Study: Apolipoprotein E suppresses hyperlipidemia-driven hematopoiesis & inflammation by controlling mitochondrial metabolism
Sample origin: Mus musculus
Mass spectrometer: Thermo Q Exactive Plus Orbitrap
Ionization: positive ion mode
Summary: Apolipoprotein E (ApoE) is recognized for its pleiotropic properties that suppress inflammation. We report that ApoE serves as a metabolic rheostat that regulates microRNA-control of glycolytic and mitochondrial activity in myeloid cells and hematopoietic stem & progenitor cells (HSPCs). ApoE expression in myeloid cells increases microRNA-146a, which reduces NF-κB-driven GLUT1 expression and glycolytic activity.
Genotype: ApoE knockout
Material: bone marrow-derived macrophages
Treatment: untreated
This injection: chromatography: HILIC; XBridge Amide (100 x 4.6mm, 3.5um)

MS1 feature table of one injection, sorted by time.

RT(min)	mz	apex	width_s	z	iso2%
5.90	663.3199	9.9e4	9	-	-
5.90	61.0399	8.4e4	12	-	-
5.90	240.0654	7.1e4	34	-	-
5.90	160.1332	7.0e4	17	-	-
5.90	252.1092	6.6e4	12	-	-
5.93	200.0342	5.3e4	17	-	-
5.96	740.4626	1.4e5	12	1	-
5.99	766.8894	7.2e4	9	-	-
6.01	737.1542	6.3e4	10	-	-
6.07	758.7998	8.6e4	12	-	-
6.10	750.7380	6.6e4	15	-	-
6.13	740.3307	1.1e5	14	-	-
6.13	751.8241	1.0e5	10	-	-
6.13	737.6208	7.9e4	12	-	-
6.13	775.2577	7.5e4	9	-	-
6.13	785.3218	5.6e4	7	-	-
6.13	764.6887	5.6e4	12	-	-
6.16	786.1085	1.0e5	15	-	-
6.16	745.5353	1.0e5	7	-	-
6.16	744.9828	7.1e4	10	-	-
6.16	760.4719	6.5e4	16	-	-
6.19	753.3417	1.3e5	12	-	-
6.24	770.6152	1.7e5	14	-	-
6.24	757.3738	1.7e5	10	-	-
6.24	764.7372	1.2e5	15	-	-
6.24	766.6711	1.0e5	12	-	-
6.30	761.7695	1.1e5	19	-	-
6.30	764.3665	1.0e5	15	-	-
6.33	763.0616	1.4e5	14	-	-
6.33	784.0570	1.2e5	12	-	-
6.39	98.9186	9.4e4	44	-	-
6.39	744.6579	8.0e4	9	-	-
6.41	120.9661	8.9e5	31	-	-
6.41	96.9217	3.2e5	44	-	-
6.41	237.9785	2.3e5	34	-	-
6.41	223.0580	1.2e5	44	-	-
6.44	218.9430	2.2e5	22	-	-
6.44	65.0192	8.3e4	36	-	-
6.47	146.1173	4.0e5	12	-	-
6.50	104.9922	9.1e5	31	-	-
6.50	136.9400	7.5e5	31	-	-
6.50	222.0047	5.2e5	32	-	-
6.50	146.0186	4.3e5	31	-	-
6.50	202.9690	2.8e5	25	-	-
6.50	146.1650	2.6e5	19	-	-
6.50	186.9951	2.4e5	24	-	-
6.50	175.0012	1.7e5	14	-	-
6.50	268.1036	1.1e5	29	-	-
6.50	278.9556	1.1e5	25	-	-
6.50	114.8924	8.3e4	12	-	-
6.53	172.1190	9.5e5	12	-	-
6.53	152.0218	7.2e5	15	-	-
6.53	177.0743	8.4e4	12	-	-
6.53	180.9780	7.8e4	17	-	-
6.53	196.9520	7.7e4	10	-	-
6.55	166.0511	1.6e5	39	-	-
6.55	764.6730	1.4e5	19	-	-
6.55	260.1852	1.3e5	20	-	-
6.55	138.9381	1.3e5	32	-	-
6.55	781.6213	8.5e4	19	-	-
6.55	756.3420	8.0e4	10	-	-
6.58	136.0479	8.8e5	15	-	-
6.58	227.1246	7.5e5	12	-	-
6.58	140.0015	3.0e5	39	-	-
6.58	151.0710	2.0e5	13	-	-
6.58	748.5308	1.4e5	14	-	-
6.58	240.0273	1.3e5	39	-	-
6.58	150.1122	1.3e5	15	-	-
6.58	206.0271	1.3e5	31	-	-
6.61	206.0771	5.9e5	46	-	-
6.61	137.0456	4.2e5	17	-	-
6.61	200.9963	3.5e5	37	-	-
6.61	199.0387	2.8e5	37	-	-
6.61	768.7641	1.1e5	10	-	-
6.64	167.0482	2.2e5	41	-	-
6.64	753.2437	1.4e5	20	-	-
6.64	755.5009	1.3e5	17	-	-
6.64	115.0630	9.6e4	12	-	-
6.64	185.0210	7.9e4	29	-	-
6.64	69.0447	6.9e4	49	-	-
6.64	124.0238	6.4e4	14	-	-
6.67	81.9877	2.5e5	39	-	-
6.67	100.1119	1.3e5	24	-	-
6.67	209.0951	1.0e5	15	-	-
6.70	200.0227	4.3e5	39	-	-
6.70	183.0612	2.9e5	43	-	-
6.70	199.9987	2.1e5	37	-	-
6.70	763.3802	1.6e5	10	-	-
6.70	208.0747	1.0e5	31	-	-
6.70	767.7372	7.6e4	21	-	-
6.70	779.5521	7.4e4	15	-	-
6.70	125.0708	7.1e4	38	-	-
6.72	199.0009	9.4e5	37	1	-
6.72	241.0492	6.3e5	41	-	-
6.72	225.0716	2.5e5	32	-	-
6.72	224.0876	1.3e5	43	-	-
6.72	184.0451	1.2e5	37	-	-
6.72	240.0652	1.1e5	37	-	-
6.72	397.1260	1.0e5	35	-	-
6.72	116.1068	1.0e5	15	-	-
6.72	776.5306	8.8e4	15	-	-
6.72	207.0776	7.1e4	14	-	-
6.72	80.9930	6.6e4	12	-	-
6.72	796.4536	5.8e4	12	-	-
6.75	214.0877	1.2e5	15	-	-
6.75	272.1851	6.5e4	10	-	-
6.75	723.4497	5.8e4	9	-	-
6.78	114.8926	5.8e4	12	-	-
6.81	101.0708	5.4e5	39	-	-
6.81	229.1043	2.1e5	24	-	-
6.81	80.9477	1.6e5	39	-	-
6.81	292.2266	1.0e5	9	-	-
6.81	100.0755	9.6e4	36	-	-
6.81	243.1336	9.4e4	21	-	-
6.81	129.1020	9.0e4	47	-	-
6.81	175.1075	8.7e4	21	-	-
6.81	102.1276	8.2e4	10	-	-
6.84	127.0725	4.8e5	12	-	-
6.84	194.1172	2.6e5	29	-	-
6.84	139.0500	1.7e5	15	-	-
6.84	188.1278	9.1e4	26	-	-
6.84	207.1225	8.9e4	17	-	-
6.84	252.1438	8.4e4	14	-	-
6.84	228.1955	6.0e4	19	-	-
6.84	162.1123	5.9e4	14	-	-
6.84	176.1279	5.8e4	12	-	-
6.84	96.0636	4.2e4	26	-	-
6.84	62.0602	3.8e4	26	-	-
6.87	247.1663	6.3e5	33	1	-
6.87	302.1956	3.4e5	12	1	-
6.87	196.0773	3.0e5	15	-	-
6.87	152.0704	2.7e5	16	-	-
6.87	124.0868	2.5e5	52	-	-
6.87	186.0578	1.5e5	62	-	-
6.87	224.1489	1.3e5	17	-	-
6.87	113.1072	1.2e5	33	-	-
6.87	168.9605	7.7e4	17	-	-
6.87	215.9831	6.9e4	12	-	-
6.87	195.0809	6.3e4	16	-	-
6.87	364.1414	4.4e4	7	-	-
6.87	122.0712	4.2e4	32	-	-
6.87	266.1052	4.1e4	10	-	-
6.90	194.0095	1.5e5	32	-	-
6.90	200.0075	1.0e5	26	-	-
6.90	177.1020	9.4e4	7	-	-
6.90	156.9837	9.3e4	28	-	-
6.90	180.1016	5.8e4	17	-	-
6.90	170.9574	5.8e4	9	-	-
6.90	111.0916	5.4e4	38	-	-
6.90	121.9743	5.2e4	26	-	-
6.92	228.0976	1.7e5	17	-	-
6.92	256.1752	5.0e4	35	-	-
6.95	112.0504	1.8e5	19	-	-
6.98	199.1802	1.1e5	38	-	-
6.98	528.1798	7.4e4	12	-	-
6.98	766.9421	5.0e4	14	-	-
7.01	185.1646	2.0e5	9	-	-
7.01	300.2013	4.9e4	37	-	-
7.01	208.1623	4.6e4	16	-	-
7.01	109.0759	3.8e4	25	-	-
7.04	170.1173	6.9e4	21	-	-
7.07	244.1541	8.2e4	14	-	-
7.07	240.1439	7.6e4	25	-	-
7.07	168.1229	4.9e4	40	-	-
7.07	146.1174	4.6e4	18	-	-
7.10	250.1800	5.3e4	9	-	-
7.10	106.0862	4.2e4	32	-	-
7.10	810.9032	3.9e4	12	-	-
7.13	170.1286	1.6e5	11	-	-
7.16	278.2112	7.0e4	18	-	-
7.16	198.1600	6.9e4	7	-	-
7.19	118.1225	4.1e5	9	-	-
7.19	718.0200	1.4e5	62	-	-
7.19	720.0170	1.3e5	40	-	-
7.19	138.0913	8.4e4	9	-	-
7.19	99.0916	4.6e4	9	-	-
7.19	73.0760	3.5e4	9	-	-
7.19	534.3118	3.4e4	9	-	-
7.22	731.9978	1.9e5	59	-	-
7.22	729.9998	9.8e4	47	-	-
7.22	741.9826	8.6e4	14	-	-
7.22	88.1120	4.9e4	23	-	-
7.25	232.1541	8.3e5	18	1	-
7.25	166.0859	6.8e5	7	-	-
7.25	737.9887	1.3e5	54	-	-
7.25	716.0231	1.0e5	57	-	-
7.28	134.1174	8.7e5	9	-	-
7.28	733.9947	2.3e5	59	-	-
7.28	152.1068	8.3e4	16	-	-
7.31	130.0975	1.2e5	7	-	-
7.31	711.1193	5.5e4	14	-	-
7.34	74.0712	1.9e5	7	-	-
7.34	446.2591	1.1e5	9	-	-
7.34	276.1804	6.3e4	9	-	-
7.34	715.1127	6.0e4	11	-	-
7.34	311.5483	4.2e4	12	-	-
7.37	188.0704	6.4e5	16	1	-
7.37	116.1069	1.1e5	11	-	-
7.37	418.5532	1.1e5	35	-	-
7.37	419.5513	1.1e5	35	-	-
